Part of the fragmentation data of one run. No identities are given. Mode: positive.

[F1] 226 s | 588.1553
strong (>30%): 477.0530 326.9647 415.0358 135.0620
medium (5-30%): 493.0821 553.1160 465.0580 388.9781 481.0892 481.0644 403.0445 399.0063 403.0255 571.1310
weak (<5%): 197.0743 477.0181 529.8999

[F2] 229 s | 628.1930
strong (>30%): 371.1020 355.0706 628.1938
medium (5-30%): 445.1194 223.0637 266.9990 281.0513 341.0182 429.0897 207.0326 593.1570 297.0830 611.1702
weak (<5%): 241.0748

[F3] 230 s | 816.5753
strong (>30%): 816.5726
medium (5-30%): 798.5654 184.0735
weak (<5%): 716.4949 780.5770 185.0762

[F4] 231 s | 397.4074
strong (>30%): 88.1131 285.1660 173.0394 155.0314
medium (5-30%): 310.3109 337.3127 102.1261 310.2507 211.1517
weak (<5%): 337.3322 298.3110 276.9961 277.0149 216.9453 256.9613 216.9572 114.0553 59.0622 355.2126

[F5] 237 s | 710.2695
strong (>30%): 710.2725 537.0188 599.0343
medium (5-30%): 615.0672 135.0623 100.1129 197.0786 675.0987
weak (<5%): 525.0188 463.0028 650.1182 693.1054

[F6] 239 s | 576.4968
strong (>30%): 559.4716 576.4959 279.2319
medium (5-30%): 541.4565 523.4480
weak (<5%): 447.3489 209.1520

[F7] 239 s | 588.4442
strong (>30%): 588.4401
medium (5-30%): 313.2368 477.0521 326.9705 465.0463 571.4273 481.0753 403.0364 135.0629
weak (<5%): 493.0800 415.0337 201.1154 553.1337 571.4089 553.4449 104.1087 355.0652 413.2740 111.0453 459.2971 184.0728 571.1256 570.4562 197.0865 388.9963 387.0099 586.5264 124.9976 240.1045 341.0330 530.2982

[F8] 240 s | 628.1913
strong (>30%): 371.1018 355.0691 628.1956
medium (5-30%): 223.0625 445.1160 341.0181 281.0517 266.9988 429.0898 593.1535 611.1753 207.0348 297.0827
weak (<5%): 73.0493 149.0472

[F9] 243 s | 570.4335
strong (>30%): 570.4348 177.0905
medium (5-30%): 371.2078 489.4657 133.0647
weak (<5%): 553.4845 517.4502 535.4761 507.4700 553.4244 535.4585 413.2610 263.2361

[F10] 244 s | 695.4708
strong (>30%): 580.5389 695.4655 219.1729
medium (5-30%): 678.4471 622.3857 678.4267 305.1638
weak (<5%): 651.4498 413.2584 489.1783 635.3598 305.2333 203.1375

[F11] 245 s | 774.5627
strong (>30%): 756.5515 774.5574
medium (5-30%): 184.0730

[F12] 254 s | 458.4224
strong (>30%): 88.1126 458.4159 398.2936
medium (5-30%): 441.3236 286.1740 173.0403 423.4303 397.2904 155.0329 361.3310 338.2101
weak (<5%): 239.9965 285.1797 100.1133 441.2489 416.3215

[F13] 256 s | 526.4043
strong (>30%): 526.4067 177.0913
medium (5-30%): 413.2769 327.1786 133.0628 509.4546
weak (<5%): 283.0460 256.2661 402.9850 88.1149 102.1298

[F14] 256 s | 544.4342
strong (>30%): 544.4341 165.0921
medium (5-30%): 116.0722 413.2668 485.2554
weak (<5%): 227.0824 429.3644 224.0230 184.0710 70.0657 226.0025 154.1217 509.3367 100.1130

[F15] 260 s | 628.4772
strong (>30%): 628.4758
medium (5-30%): 611.4291 177.0908 355.0677 371.1016
weak (<5%): 415.2288 569.3523 593.1548 119.0862 133.0641 281.0519 445.1197 238.1541 223.0630 341.0185 521.1204 429.0840 414.2698 266.9965 485.3424 331.2904 281.1403 503.1207 135.0795 238.1104 477.3540 533.0955 611.1992 583.4012 568.3698 453.3610 611.4781

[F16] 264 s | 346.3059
strong (>30%): 329.0062 346.3098 98.9845
medium (5-30%): 252.9977 174.9919 176.9911 250.9952 329.0875
weak (<5%): 329.2046 100.1101 284.0257

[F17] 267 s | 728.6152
strong (>30%): 391.2837 149.0228
medium (5-30%): 279.1576 167.0341
weak (<5%): 261.1444

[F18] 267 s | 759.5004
strong (>30%): 759.5115 219.1742
medium (5-30%): 184.0716 742.4810 177.1261
weak (<5%): 185.0752

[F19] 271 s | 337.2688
strong (>30%): 279.0921 254.1474 295.2095
medium (5-30%): 196.1463 236.1357 84.0843 216.9475 156.9854

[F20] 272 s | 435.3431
strong (>30%): 418.1621
medium (5-30%): 435.3470
weak (<5%): 229.0057 417.3856

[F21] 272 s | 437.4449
strong (>30%): 100.1135 437.4471
medium (5-30%): 392.2885 149.0243 377.2924 88.1140 150.0275 83.0865
weak (<5%): 167.0325 280.1661

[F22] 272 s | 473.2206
strong (>30%): 417.1605 473.2228
medium (5-30%): 147.0218 361.0983
weak (<5%): 305.0352 165.0306 413.2689 229.0041 147.1178

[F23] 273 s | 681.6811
strong (>30%): 621.3130 344.3503
medium (5-30%): 681.6851 509.1851 565.2526 621.4110
weak (<5%): 453.1341 271.2032 223.0568 335.1751 279.1200 664.4594

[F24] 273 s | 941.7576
strong (>30%): 657.4735 941.7596
medium (5-30%): 924.7323 233.1748 291.2115 175.1315 407.3083
weak (<5%): 910.8647

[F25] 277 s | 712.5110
strong (>30%): 712.5101
medium (5-30%): 88.1133 621.3047 694.3585
weak (<5%): 89.1164 643.2822 509.1924 565.2421 644.2882 643.3159 184.0731 625.4079 90.1190 453.1122 668.3032 694.3288 622.3291

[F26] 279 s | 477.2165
strong (>30%): 417.1590 335.1768 361.0956
medium (5-30%): 279.1154 271.2052 223.0511 305.0344 215.1431 477.2177
weak (<5%): 243.1735 213.1622

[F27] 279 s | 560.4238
strong (>30%): 560.4211
medium (5-30%): 88.1136
weak (<5%): 165.0924 102.0929

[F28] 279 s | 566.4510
strong (>30%): 566.4515 510.1854
medium (5-30%): 454.1250 509.1883 223.0516
weak (<5%): 104.1079 280.1176 336.1794 224.0542 279.1148 184.0749 453.1273 271.2078 398.0625 272.2082 241.0669 453.1090 215.1394

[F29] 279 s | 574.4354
strong (>30%): 574.4387 557.3285
medium (5-30%): 557.3462 102.1274 102.1316 539.4218 521.4609
weak (<5%): 501.2659 455.3424

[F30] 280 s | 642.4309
strong (>30%): 625.3210
medium (5-30%): 569.2581 513.1965 512.1907
weak (<5%): 457.1393 456.1278 511.1962 568.2488

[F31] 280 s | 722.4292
strong (>30%): 722.4273 621.3094 102.1292
weak (<5%): 509.1847 565.2451 100.1132 623.3134

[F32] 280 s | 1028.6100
strong (>30%): 621.3098 638.3378
medium (5-30%): 1028.6097 565.2488
weak (<5%): 509.1853

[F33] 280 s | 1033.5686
strong (>30%): 1033.5676 643.2925 413.2668

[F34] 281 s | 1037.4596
strong (>30%): 621.3091 1037.4648
medium (5-30%): 417.1584 565.2451 509.1825 643.2961

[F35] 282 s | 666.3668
strong (>30%): 666.3664 621.3101
medium (5-30%): 509.1842 565.2441

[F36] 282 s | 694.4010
strong (>30%): 694.3980
medium (5-30%): 621.3115 579.5336 74.0979
weak (<5%): 509.1815 184.0728 453.1259 565.2585 565.2387 223.0541 279.1098 407.2528 433.1539

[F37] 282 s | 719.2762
strong (>30%): 719.2763
medium (5-30%): 184.0737
weak (<5%): 701.5540 99.0928 659.2518 465.3470 659.2820 367.0957 677.2642 701.5838

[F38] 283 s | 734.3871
strong (>30%): 734.3944 621.3109
medium (5-30%): 509.1775 114.0667 114.0944
weak (<5%): 565.2463 717.5079 184.0712 674.2260

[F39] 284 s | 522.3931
strong (>30%): 522.3923
medium (5-30%): 350.3754 368.3866 448.3447 504.3757
weak (<5%): 184.0668 448.3736 486.3712 184.0783 163.0538

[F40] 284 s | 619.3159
strong (>30%): 431.1352 277.1036

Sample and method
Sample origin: Rattus norvegicus
Sample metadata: material: plasma; method: RP LC-QTOF
Study: Metabolomics Workbench ST000759 - GNPS - Age and exercise effect on metabolomics in rats
Repository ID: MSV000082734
